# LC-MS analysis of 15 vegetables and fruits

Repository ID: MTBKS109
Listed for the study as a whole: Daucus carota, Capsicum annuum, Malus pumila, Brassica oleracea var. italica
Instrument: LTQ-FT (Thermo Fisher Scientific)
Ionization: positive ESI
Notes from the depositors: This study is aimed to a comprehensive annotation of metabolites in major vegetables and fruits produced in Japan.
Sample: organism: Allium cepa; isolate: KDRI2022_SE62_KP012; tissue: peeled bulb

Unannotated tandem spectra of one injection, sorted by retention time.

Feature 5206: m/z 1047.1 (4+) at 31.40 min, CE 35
1033.2 ... 100%
1028.9 ... 80%
1026.2 ... 31%
1030.7 ... 27%
1334.9 ... 27%
1341.0 ... 26%
1024.5 ... 25%
1360.3 ... 21%
996.3 ... 20%
1329.3 ... 20%
1316.2 ... 18%
977.4 ... 15%
1586.1 ... 15%
995.2 ... 14%
1594.9 ... 13%
1020.3 ... 12%
1359.6 ... 12%
1302.9 ... 12%
1354.1 ... 11%
1365.6 ... 11%
1005.2 ... 11%
1265.0 ... 11%
1014.8 ... 10%
1070.7 ... 10%
1027.4 ... 10%
1348.0 ... 10%
1328.6 ... 10%
1321.8 ... 10%

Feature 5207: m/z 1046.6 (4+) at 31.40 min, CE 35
1032.8 ... 100%
1028.7 ... 99%
1359.8 ... 67%
1321.7 ... 38%
995.1 ... 37%
977.4 ... 35%
1030.6 ... 30%
1252.9 ... 30%
1585.8 ... 28%
1328.7 ... 27%
1024.3 ... 27%
1311.2 ... 22%
1334.7 ... 22%
996.7 ... 22%
1018.1 ... 21%
1371.1 ... 21%
1315.2 ... 20%
1309.5 ... 20%
1264.9 ... 20%
1313.0 ... 19%
1303.2 ... 19%
1021.6 ... 16%
1352.3 ... 16%
1316.0 ... 15%
1347.6 ... 15%
1187.1 ... 15%
987.1 ... 15%
1011.7 ... 14%

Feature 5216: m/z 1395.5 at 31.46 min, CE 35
1377.4 ... 100%
1371.1 ... 60%
1376.7 ... 44%
1373.7 ... 27%
1334.6 ... 26%
1359.8 ... 25%
995.3 ... 20%
1353.9 ... 20%
1340.4 ... 17%
1328.7 ... 15%
1315.5 ... 14%
1341.0 ... 14%
1322.9 ... 13%
1368.1 ... 13%
1321.6 ... 13%
1309.9 ... 13%
1365.5 ... 13%
1344.7 ... 12%
1342.1 ... 11%
1303.6 ... 10%
1123.5 ... 10%
1371.9 ... 10%
1347.9 ... 9%
1345.8 ... 9%
1357.4 ... 9%
1309.2 ... 8%
977.3 ... 8%
1335.2 ... 7%

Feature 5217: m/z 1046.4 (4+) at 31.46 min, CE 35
1033.3 ... 100%
1028.6 ... 94%
1030.6 ... 49%
1341.1 ... 44%
1360.1 ... 43%
1321.8 ... 38%
1026.2 ... 35%
1303.4 ... 28%
1014.9 ... 27%
1354.0 ... 27%
995.2 ... 25%
1297.4 ... 24%
1334.6 ... 23%
977.2 ... 22%
1265.1 ... 20%
1594.6 ... 20%
1029.4 ... 19%
1024.7 ... 18%
978.3 ... 18%
1005.7 ... 17%
1020.4 ... 17%
1335.2 ... 17%
1259.0 ... 17%
1253.7 ... 16%
1063.5 ... 15%
1018.7 ... 15%
1082.4 ... 14%
1328.7 ... 14%

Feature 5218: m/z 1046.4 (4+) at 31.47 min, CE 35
1028.8 ... 100%
1033.3 ... 83%
1030.7 ... 32%
1360.2 ... 31%
1024.4 ... 29%
1341.2 ... 25%
995.1 ... 23%
1334.8 ... 19%
1322.0 ... 18%
1026.7 ... 17%
1020.0 ... 16%
977.1 ... 16%
1354.1 ... 16%
1020.9 ... 15%
1303.0 ... 15%
1335.5 ... 15%
1264.9 ... 15%
1027.7 ... 14%
1009.6 ... 14%
1015.8 ... 13%
1005.9 ... 13%
1082.5 ... 13%
1340.5 ... 13%
1365.4 ... 13%
1008.8 ... 12%
1594.8 ... 11%
1014.6 ... 11%
1329.0 ... 11%

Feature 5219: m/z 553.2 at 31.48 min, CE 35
463.1 ... 100%
334.1 ... 10%

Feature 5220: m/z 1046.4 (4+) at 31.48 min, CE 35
1028.7 ... 100%
1032.9 ... 52%
1010.1 ... 24%
1024.3 ... 22%
1340.4 ... 18%
1317.2 ... 18%
1033.6 ... 17%
1303.4 ... 17%
1014.6 ... 17%
1334.6 ... 16%
1070.4 ... 16%
1322.6 ... 15%
995.3 ... 14%
977.6 ... 14%
1359.5 ... 13%
1057.9 ... 12%
1019.9 ... 11%
1025.8 ... 11%
1001.2 ... 11%
1341.1 ... 10%
998.3 ... 10%
1011.6 ... 10%
1020.8 ... 10%
1335.4 ... 9%
1311.2 ... 9%
920.5 ... 8%
964.6 ... 8%
1558.9 ... 8%

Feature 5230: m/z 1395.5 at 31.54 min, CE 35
1377.0 ... 100%
1371.3 ... 40%
1359.7 ... 21%
1373.8 ... 18%
1354.0 ... 17%
995.2 ... 16%
1328.7 ... 12%
1315.5 ... 11%
1340.5 ... 11%
1309.5 ... 9%
1370.6 ... 9%
1365.2 ... 8%
1341.8 ... 8%
1334.6 ... 8%
1323.1 ... 8%
1347.8 ... 7%
1123.4 ... 7%
1348.5 ... 7%
1367.9 ... 6%
1320.1 ... 6%
977.3 ... 6%
1316.9 ... 6%
1346.0 ... 6%
1310.4 ... 5%
1303.0 ... 5%
1362.3 ... 5%
1311.2 ... 5%
1379.0 ... 5%

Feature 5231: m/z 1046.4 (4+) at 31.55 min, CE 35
1028.9 ... 100%
1033.2 ... 91%
1030.6 ... 58%
1026.3 ... 40%
1024.3 ... 39%
1340.9 ... 34%
995.3 ... 30%
1015.7 ... 28%
1005.6 ... 28%
1028.0 ... 27%
1359.8 ... 26%
1020.3 ... 26%
1334.9 ... 24%
1309.6 ... 20%
1304.0 ... 20%
1321.9 ... 19%
1063.7 ... 18%
997.0 ... 17%
1014.5 ... 16%
1057.5 ... 15%
1322.7 ... 15%
1353.8 ... 15%
1232.1 ... 15%
1285.5 ... 14%
1018.9 ... 14%
1586.0 ... 14%
1303.1 ... 13%
1323.6 ... 13%

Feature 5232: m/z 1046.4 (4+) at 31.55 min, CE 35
1033.2 ... 100%
1029.1 ... 83%
1028.5 ... 63%
1030.6 ... 52%
1360.4 ... 48%
977.3 ... 34%
1026.2 ... 32%
1020.2 ... 29%
1063.5 ... 28%
1322.0 ... 27%
1340.9 ... 26%
1334.8 ... 26%
995.3 ... 25%
1595.0 ... 24%
1353.9 ... 24%
1021.0 ... 22%
1024.2 ... 20%
1265.1 ... 20%
1371.2 ... 19%
1303.1 ... 19%
1015.0 ... 19%
1586.2 ... 18%
1082.6 ... 18%
1359.7 ... 17%
1309.8 ... 17%
1025.0 ... 17%
1259.0 ... 16%
1365.4 ... 15%

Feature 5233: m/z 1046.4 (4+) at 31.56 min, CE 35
1028.6 ... 100%
1315.6 ... 47%
1280.3 ... 43%
1009.2 ... 39%
1032.8 ... 37%
979.1 ... 35%
995.4 ... 35%
1023.0 ... 31%
1029.3 ... 29%
971.3 ... 28%
1340.5 ... 27%
977.5 ... 26%
1005.7 ... 25%
962.8 ... 24%
1025.8 ... 24%
1365.4 ... 24%
1585.7 ... 23%
1030.4 ... 21%
1076.5 ... 21%
1011.1 ... 21%
1026.5 ... 19%
1522.0 ... 19%
1360.3 ... 18%
1328.8 ... 18%
1241.6 ... 18%
1007.2 ... 18%
1321.4 ... 16%
1198.1 ... 16%

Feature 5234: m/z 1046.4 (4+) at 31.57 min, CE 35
1029.0 ... 100%
1033.4 ... 74%
1360.2 ... 40%
1031.0 ... 31%
1341.0 ... 22%
1024.7 ... 22%
1335.1 ... 19%
1303.1 ... 17%
995.3 ... 17%
1026.5 ... 16%
1371.8 ... 16%
1259.1 ... 15%
1595.1 ... 14%
1265.1 ... 14%
1322.5 ... 13%
1354.2 ... 13%
1064.0 ... 13%
1009.3 ... 13%
1365.7 ... 13%
1016.1 ... 13%
1329.2 ... 11%
997.2 ... 10%
1021.2 ... 10%
1022.2 ... 10%
977.3 ... 10%
1351.4 ... 9%
996.3 ... 9%
1015.2 ... 9%

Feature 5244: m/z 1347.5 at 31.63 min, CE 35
1329.2 ... 100%
1323.1 ... 62%
1316.0 ... 52%
1321.9 ... 41%
1297.0 ... 37%
1302.9 ... 34%
851.2 ... 31%
1328.5 ... 31%
1291.2 ... 31%
1310.1 ... 28%
1325.6 ... 19%
1323.8 ... 19%
979.3 ... 19%
1317.4 ... 18%
1267.4 ... 17%
1292.6 ... 17%
1275.1 ... 16%
1286.7 ... 16%
1304.1 ... 16%
1298.0 ... 15%
1278.0 ... 14%
1287.8 ... 12%
1283.4 ... 11%
1269.3 ... 11%
1261.6 ... 11%
1284.2 ... 10%
1290.5 ... 10%
1279.1 ... 9%

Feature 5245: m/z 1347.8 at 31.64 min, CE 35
1329.3 ... 100%
1323.2 ... 30%
1322.1 ... 26%
1310.2 ... 22%
1316.1 ... 22%
1303.1 ... 18%
1297.1 ... 17%
1325.8 ... 16%
1323.9 ... 15%
1291.0 ... 15%
851.2 ... 15%
1267.4 ... 14%
979.3 ... 13%
1304.1 ... 12%
1307.0 ... 10%
1331.8 ... 9%
1278.3 ... 8%
1275.2 ... 7%
1292.7 ... 7%
1261.1 ... 7%
1286.9 ... 6%
1326.7 ... 6%
1255.2 ... 6%
1328.4 ... 6%
1284.0 ... 6%
1317.7 ... 6%
1285.2 ... 5%
1280.6 ... 5%

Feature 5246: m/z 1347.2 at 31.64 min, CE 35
1329.0 ... 100%
1303.0 ... 26%
1323.2 ... 24%
1316.1 ... 20%
1304.1 ... 17%
1291.0 ... 17%
851.2 ... 16%
979.4 ... 15%
1325.7 ... 14%
1255.7 ... 13%
1309.8 ... 12%
1322.2 ... 11%
1263.2 ... 10%
1267.4 ... 10%
1285.0 ... 9%
1296.8 ... 9%
1324.1 ... 9%
1288.2 ... 9%
1292.3 ... 8%
1281.0 ... 8%
1286.5 ... 8%
1317.2 ... 8%
1269.1 ... 7%
1329.8 ... 7%
1275.2 ... 7%
1279.3 ... 6%
1266.7 ... 6%
1313.3 ... 6%

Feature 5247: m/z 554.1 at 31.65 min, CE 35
425.1 ... 100%
479.0 ... 15%
464.1 ... 12%
463.1 ... 11%
407.0 ... 6%
332.0 ... 6%
322.0 ... 6%

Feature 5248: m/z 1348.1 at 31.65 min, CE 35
1329.5 ... 100%
1323.7 ... 54%
1297.4 ... 24%
1316.2 ... 20%
1326.1 ... 19%
851.2 ... 17%
1322.2 ... 17%
1304.3 ... 15%
1303.3 ... 15%
1310.5 ... 14%
1286.7 ... 13%
1291.8 ... 11%
1309.8 ... 11%
979.3 ... 10%
1317.9 ... 9%
1298.7 ... 8%
1285.4 ... 8%
1320.1 ... 7%
1273.8 ... 7%
1332.1 ... 7%
1291.0 ... 7%
1280.0 ... 6%
1284.4 ... 6%
1262.2 ... 6%
1269.4 ... 6%
1278.6 ... 6%
1259.0 ... 6%
1305.1 ... 6%

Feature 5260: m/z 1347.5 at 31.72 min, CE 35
1329.3 ... 100%
1323.3 ... 65%
1309.9 ... 35%
1316.0 ... 34%
1321.9 ... 30%
1328.6 ... 28%
1291.1 ... 27%
1303.0 ... 27%
851.3 ... 25%
1325.7 ... 24%
1292.4 ... 19%
979.3 ... 18%
1286.5 ... 18%
1304.1 ... 16%
1267.2 ... 15%
1255.5 ... 14%
1296.8 ... 13%
1285.3 ... 12%
1280.6 ... 12%
1317.3 ... 11%
1310.7 ... 11%
1269.2 ... 10%
1284.0 ... 10%
1297.4 ... 10%
1272.1 ... 9%
1273.2 ... 9%
1261.3 ... 9%
1287.2 ... 9%

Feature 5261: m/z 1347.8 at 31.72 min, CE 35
1329.4 ... 100%
1323.2 ... 28%
1326.0 ... 25%
1322.2 ... 24%
1316.1 ... 24%
851.2 ... 23%
1310.1 ... 21%
1291.0 ... 18%
1328.6 ... 15%
1285.1 ... 14%
979.4 ... 13%
1296.9 ... 13%
1286.3 ... 12%
1278.0 ... 12%
1321.6 ... 12%
1304.1 ... 11%
1261.7 ... 10%
1297.8 ... 10%
1302.8 ... 10%
1317.2 ... 9%
1267.7 ... 9%
1311.5 ... 9%
1292.5 ... 9%
1320.0 ... 9%
1273.8 ... 8%
1255.8 ... 7%
1303.4 ... 7%
1269.2 ... 7%

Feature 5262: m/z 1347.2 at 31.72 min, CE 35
1329.2 ... 100%
1323.1 ... 59%
1297.0 ... 39%
1310.0 ... 38%
1315.9 ... 30%
1325.9 ... 30%
1321.9 ... 29%
1304.1 ... 27%
851.3 ... 24%
979.3 ... 23%
1255.1 ... 23%
1267.3 ... 21%
1291.1 ... 21%
1286.7 ... 20%
1277.8 ... 19%
1264.9 ... 19%
1303.0 ... 19%
1283.8 ... 18%
1323.9 ... 17%
1249.8 ... 15%
1261.2 ... 14%
1272.4 ... 14%
1331.9 ... 14%
1236.5 ... 13%
1308.4 ... 13%
1274.8 ... 11%
1253.2 ... 11%
1259.0 ... 10%

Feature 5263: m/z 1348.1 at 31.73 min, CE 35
1329.5 ... 100%
1322.2 ... 22%
1323.9 ... 21%
1316.4 ... 20%
851.2 ... 19%
1303.2 ... 18%
1323.2 ... 18%
1291.4 ... 18%
1326.3 ... 17%
1297.2 ... 17%
1310.5 ... 15%
1309.8 ... 13%
1304.3 ... 11%
1292.8 ... 11%
979.3 ... 10%
1298.1 ... 9%
1287.0 ... 9%
1285.2 ... 9%
1317.7 ... 9%
1269.6 ... 8%
1272.4 ... 8%
1280.8 ... 8%
1328.6 ... 7%
1275.3 ... 7%
1331.9 ... 7%
1278.7 ... 7%
1320.4 ... 6%
1268.2 ... 6%

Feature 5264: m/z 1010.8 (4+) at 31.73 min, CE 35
991.8 ... 100%
1303.1 ... 67%
987.4 ... 56%
983.0 ... 40%
1057.6 ... 38%
1297.1 ... 38%
1291.2 ... 38%
997.2 ... 38%
1063.7 ... 35%
851.2 ... 30%
1265.0 ... 26%
1051.9 ... 24%
1267.5 ... 22%
1284.0 ... 22%
1285.3 ... 22%
990.6 ... 20%
1255.8 ... 19%
977.3 ... 18%
1082.6 ... 16%
1298.0 ... 16%
1278.0 ... 16%
978.6 ... 16%
1309.9 ... 15%
1323.4 ... 15%
988.3 ... 15%
992.9 ... 15%
974.1 ... 14%
1292.4 ... 14%

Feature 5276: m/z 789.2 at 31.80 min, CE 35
627.0 ... 100%
465.1 ... 27%
303.2 ... 12%
609.3 ... 3%

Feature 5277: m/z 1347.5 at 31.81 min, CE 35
1329.1 ... 100%
1323.2 ... 37%
1309.9 ... 20%
1321.9 ... 19%
1296.8 ... 19%
1304.1 ... 18%
1315.8 ... 17%
851.3 ... 17%
1303.0 ... 16%
1291.2 ... 15%
1325.7 ... 14%
1267.3 ... 12%
979.3 ... 12%
1286.4 ... 11%
1261.3 ... 9%
1297.7 ... 9%
1279.7 ... 8%
1316.8 ... 7%
1280.9 ... 7%
1284.1 ... 7%
1263.1 ... 7%
1292.4 ... 7%
1284.9 ... 6%
1320.3 ... 6%
1278.4 ... 5%
1331.8 ... 5%
1273.7 ... 5%
1259.2 ... 5%

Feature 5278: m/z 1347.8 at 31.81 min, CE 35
1329.4 ... 100%
1323.0 ... 29%
1310.1 ... 28%
1323.6 ... 27%
1316.1 ... 27%
1297.2 ... 26%
1322.0 ... 25%
1303.1 ... 24%
1325.8 ... 23%
1291.3 ... 20%
1328.7 ... 18%
851.2 ... 18%
1304.1 ... 17%
1292.4 ... 13%
1278.4 ... 12%
1255.3 ... 12%
979.4 ... 11%
1261.9 ... 10%
1319.7 ... 10%
1298.6 ... 10%
1281.0 ... 9%
1269.6 ... 8%
1267.2 ... 8%
1284.0 ... 7%
1307.4 ... 7%
1286.8 ... 7%
1285.6 ... 7%
1265.5 ... 6%

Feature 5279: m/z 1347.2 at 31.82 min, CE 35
1329.0 ... 100%
1321.9 ... 58%
1323.1 ... 46%
1302.8 ... 31%
1296.9 ... 29%
1315.8 ... 24%
1317.0 ... 23%
1283.7 ... 23%
1261.1 ... 23%
1267.1 ... 23%
1255.5 ... 22%
1325.8 ... 22%
1292.0 ... 22%
1304.3 ... 21%
851.3 ... 20%
1290.9 ... 19%
1298.2 ... 19%
1306.5 ... 18%
1324.0 ... 18%
1286.5 ... 16%
1310.0 ... 15%
979.3 ... 13%
1293.1 ... 12%
1319.5 ... 11%
1275.1 ... 10%
1267.8 ... 10%
1269.3 ... 10%
1259.0 ... 10%

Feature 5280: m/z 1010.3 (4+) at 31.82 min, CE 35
1303.0 ... 100%
991.8 ... 93%
987.5 ... 66%
997.3 ... 57%
1297.1 ... 52%
1057.6 ... 49%
851.2 ... 41%
1063.6 ... 40%
1291.1 ... 36%
992.8 ... 36%
1286.6 ... 35%
1259.3 ... 35%
982.8 ... 32%
1265.1 ... 31%
978.6 ... 29%
1051.4 ... 28%
1292.9 ... 28%
963.5 ... 28%
990.2 ... 26%
994.7 ... 26%
973.6 ... 25%
1280.7 ... 22%
977.7 ... 21%
1284.5 ... 21%
1298.1 ... 20%
1261.6 ... 19%
969.9 ... 19%
1291.9 ... 19%

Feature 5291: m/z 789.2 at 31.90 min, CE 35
627.0 ... 100%
465.1 ... 22%
303.2 ... 13%

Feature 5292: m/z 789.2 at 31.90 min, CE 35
627.1 ... 100%
628.2 ... 96%
465.0 ... 21%
466.1 ... 17%
303.2 ... 13%
609.2 ... 10%
561.0 ... 4%
381.1 ... 3%
508.0 ... 3%
447.3 ... 3%

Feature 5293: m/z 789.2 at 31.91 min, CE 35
628.1 ... 100%
629.1 ... 77%
773.2 ... 26%
759.9 ... 22%
304.0 ... 15%
700.9 ... 14%
627.0 ... 13%
303.0 ... 13%
774.0 ... 10%
300.0 ... 8%
747.2 ... 8%
318.2 ... 8%
317.2 ... 6%
610.3 ... 6%
533.3 ... 6%
447.4 ... 6%
466.0 ... 5%
640.2 ... 5%
745.4 ... 4%
259.2 ... 3%

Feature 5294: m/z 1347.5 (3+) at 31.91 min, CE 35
1329.3 ... 100%
1323.5 ... 53%
1594.7 ... 49%
1585.8 ... 35%
1322.1 ... 33%
1316.1 ... 31%
1310.2 ... 28%
1896.8 ... 22%
851.2 ... 22%
1325.8 ... 18%
1296.9 ... 17%
1577.2 ... 17%
1304.3 ... 16%
979.2 ... 16%
1267.5 ... 16%
1303.0 ... 14%
1328.6 ... 14%
1297.8 ... 14%
1291.5 ... 13%
1531.1 ... 13%
1290.9 ... 13%
1279.4 ... 12%
1623.4 ... 12%
1255.6 ... 11%
1278.2 ... 11%
1298.6 ... 11%
1521.8 ... 11%
1326.5 ... 10%

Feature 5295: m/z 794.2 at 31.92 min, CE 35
777.2 ... 100%
776.3 ... 47%
759.1 ... 45%
749.2 ... 13%
731.1 ... 11%
662.2 ... 10%
741.2 ... 7%
679.2 ... 6%
658.3 ... 5%
567.1 ... 5%
664.1 ... 4%
646.1 ... 4%
549.2 ... 4%
766.2 ... 3%
560.2 ... 3%
644.0 ... 3%

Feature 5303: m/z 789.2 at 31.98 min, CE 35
627.0 ... 100%
465.0 ... 28%
303.0 ... 11%

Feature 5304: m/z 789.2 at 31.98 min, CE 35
627.0 ... 100%
628.0 ... 29%
465.0 ... 18%
303.1 ... 10%
466.0 ... 5%

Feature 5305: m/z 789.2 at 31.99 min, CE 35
628.9 ... 100%
467.2 ... 12%
466.2 ... 11%
627.5 ... 11%
620.2 ... 6%
629.6 ... 4%
477.1 ... 4%
257.9 ... 3%
773.0 ... 3%
661.2 ... 3%

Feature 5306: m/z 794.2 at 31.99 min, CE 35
777.3 ... 100%
776.3 ... 51%
759.2 ... 40%
749.2 ... 12%
731.1 ... 10%
662.3 ... 8%
741.2 ... 7%
658.1 ... 6%
679.2 ... 6%
567.2 ... 6%
758.4 ... 5%
661.7 ... 5%
766.1 ... 3%
664.1 ... 3%
732.1 ... 3%

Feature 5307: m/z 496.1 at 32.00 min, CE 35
406.1 ... 100%
277.1 ... 20%
367.1 ... 9%
319.1 ... 5%

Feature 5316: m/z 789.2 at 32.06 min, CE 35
628.1 ... 100%
627.1 ... 52%
303.2 ... 38%
466.2 ... 18%
609.3 ... 16%
639.0 ... 14%
771.7 ... 12%
465.3 ... 11%
304.3 ... 9%
772.3 ... 8%
367.1 ... 8%
610.5 ... 8%
774.3 ... 7%
447.0 ... 6%
523.5 ... 6%
618.6 ... 5%
622.3 ... 4%
604.2 ... 4%
506.9 ... 3%

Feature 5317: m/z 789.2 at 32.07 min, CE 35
629.1 ... 100%
627.0 ... 42%
628.0 ... 31%
466.0 ... 16%
467.1 ... 11%
303.1 ... 8%
658.4 ... 8%
465.2 ... 7%
324.1 ... 6%
611.3 ... 6%
305.2 ... 5%
490.5 ... 4%
697.1 ... 4%
676.6 ... 4%
755.2 ... 3%

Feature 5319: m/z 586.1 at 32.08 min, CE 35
457.1 ... 100%
210.9 ... 14%
354.0 ... 13%
340.1 ... 11%
439.1 ... 7%
568.1 ... 6%
228.9 ... 4%
511.1 ... 4%

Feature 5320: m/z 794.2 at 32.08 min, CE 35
777.2 ... 100%
759.1 ... 53%
776.3 ... 42%
749.3 ... 14%
662.2 ... 13%
731.2 ... 9%
741.3 ... 8%
567.2 ... 7%
664.2 ... 5%
766.3 ... 4%
508.2 ... 4%
658.0 ... 4%
704.3 ... 4%
644.1 ... 4%
679.1 ... 4%
680.2 ... 3%
713.2 ... 3%
748.0 ... 3%
634.3 ... 3%

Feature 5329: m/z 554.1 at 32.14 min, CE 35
425.1 ... 100%
479.1 ... 9%

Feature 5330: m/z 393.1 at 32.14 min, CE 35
375.0 ... 100%
245.1 ... 4%
229.2 ... 4%

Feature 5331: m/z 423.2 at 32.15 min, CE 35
294.2 ... 100%
277.1 ... 16%
146.9 ... 4%
405.1 ... 3%

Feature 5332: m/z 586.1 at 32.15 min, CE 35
457.0 ... 100%
354.0 ... 14%
211.0 ... 12%
340.1 ... 8%
568.1 ... 7%
439.1 ... 6%
567.1 ... 4%

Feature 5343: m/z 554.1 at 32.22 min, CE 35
425.1 ... 100%
479.1 ... 8%

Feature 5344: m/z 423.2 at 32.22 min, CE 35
294.1 ... 100%
277.1 ... 17%
147.0 ... 4%

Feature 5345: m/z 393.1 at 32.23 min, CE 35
375.0 ... 100%
333.3 ... 4%
245.0 ... 4%
229.1 ... 3%

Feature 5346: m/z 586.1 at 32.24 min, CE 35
457.1 ... 100%
211.0 ... 12%
354.1 ... 11%
340.1 ... 9%
567.3 ... 4%
439.1 ... 4%

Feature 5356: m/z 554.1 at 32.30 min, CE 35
425.1 ... 100%
479.0 ... 9%
407.1 ... 3%

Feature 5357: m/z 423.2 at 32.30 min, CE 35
294.1 ... 100%
277.1 ... 18%
146.9 ... 4%
